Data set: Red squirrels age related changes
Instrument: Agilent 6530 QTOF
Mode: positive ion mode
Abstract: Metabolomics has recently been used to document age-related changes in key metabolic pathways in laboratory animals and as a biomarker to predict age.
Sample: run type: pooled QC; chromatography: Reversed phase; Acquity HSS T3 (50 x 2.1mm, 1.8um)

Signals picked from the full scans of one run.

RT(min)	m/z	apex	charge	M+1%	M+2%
28.25	139.983	2.8e3	-	-	-
28.26	305.020	2.5e3	-	-	-
28.28	185.110	2.9e3	-	-	-
28.31	633.507	1.4e4	1	41	10
28.31	902.732	2.5e3	-	-	-
28.31	290.928	2.4e3	-	-	-
28.31	128.981	2.7e3	-	-	-
28.32	369.352	2.8e3	-	-	-
28.32	856.685	2.6e3	-	-	-
28.36	668.654	3.0e3	-	-	-
28.36	690.637	8.1e3	1	48	19
28.39	182.972	5.9e3	-	-	-
28.40	885.676	2.4e3	-	-	-
28.41	857.517	3.6e3	-	-	-
28.41	147.953	2.7e3	-	-	-
28.41	895.714	2.5e3	-	-	-
28.44	185.113	2.8e3	-	-	-
28.46	113.975	4.1e3	-	-	-
28.47	847.588	3.6e3	-	-	-
28.47	290.927	2.5e3	-	-	-
28.48	636.630	7.7e3	1	43	-
28.48	305.018	2.9e3	-	-	-
28.50	618.618	4.1e3	1	53	-
28.50	848.592	2.4e3	1	50	-
28.56	126.986	5.8e3	-	-	-
28.56	182.974	5.5e3	-	-	-
28.57	669.560	1.4e4	-	-	-
28.57	906.758	2.6e3	-	-	-
28.58	844.682	2.7e3	1	68	-
28.61	907.769	2.7e3	-	-	-
28.61	128.984	3.2e3	-	-	-
28.62	670.566	6.7e3	-	-	-
28.66	898.781	2.5e3	-	-	-
28.67	128.984	2.7e3	-	-	-
28.70	885.681	3.1e3	-	-	-
28.74	659.527	7.0e3	1	45	23
28.77	147.954	2.7e3	-	-	-
28.80	369.352	2.7e3	-	-	-
28.81	671.562	8.3e3	1	43	-
28.89	305.019	2.9e3	-	-	-
28.89	147.954	2.7e3	-	-	-
28.93	158.012	2.5e3	-	-	-
28.94	907.770	2.4e3	1	71	-
29.17	894.700	3.9e3	-	-	-
29.18	921.752	7.0e3	1	62	34
29.19	128.983	3.1e3	-	-	-
29.20	182.972	5.3e3	-	-	-
29.21	185.110	2.8e3	-	-	-
29.27	660.627	2.7e3	1	59	-
29.29	685.541	3.8e3	1	51	-
29.29	185.110	2.8e3	-	-	-
29.33	892.682	2.6e3	-	-	-
29.34	305.013	2.5e3	-	-	-
29.34	454.825	2.4e3	2	64	-
29.35	870.697	5.6e3	1	64	-
29.38	629.547	2.7e3	1	62	-
29.39	935.732	2.8e3	-	-	-
29.44	647.475	5.0e3	1	48	19
29.49	685.547	2.9e3	-	-	-
29.50	897.704	2.5e3	-	-	-
29.54	128.984	3.5e3	-	-	-
29.56	633.637	2.6e3	-	-	-
29.57	182.973	5.7e3	-	-	-
29.57	651.648	4.8e3	1	25	-
29.58	896.692	6.1e3	-	-	-
29.58	185.987	2.8e3	-	-	-
29.59	650.646	9.9e3	-	-	-
29.59	632.635	5.5e3	-	-	-
29.61	344.798	2.5e3	2	46	-
29.68	895.685	9.1e3	-	-	-
29.74	182.972	4.9e3	-	-	-
29.74	305.019	2.7e3	-	-	-
29.79	182.972	4.9e3	-	-	-
29.80	182.975	5.4e3	-	-	-
29.83	820.665	2.7e3	1	45	-
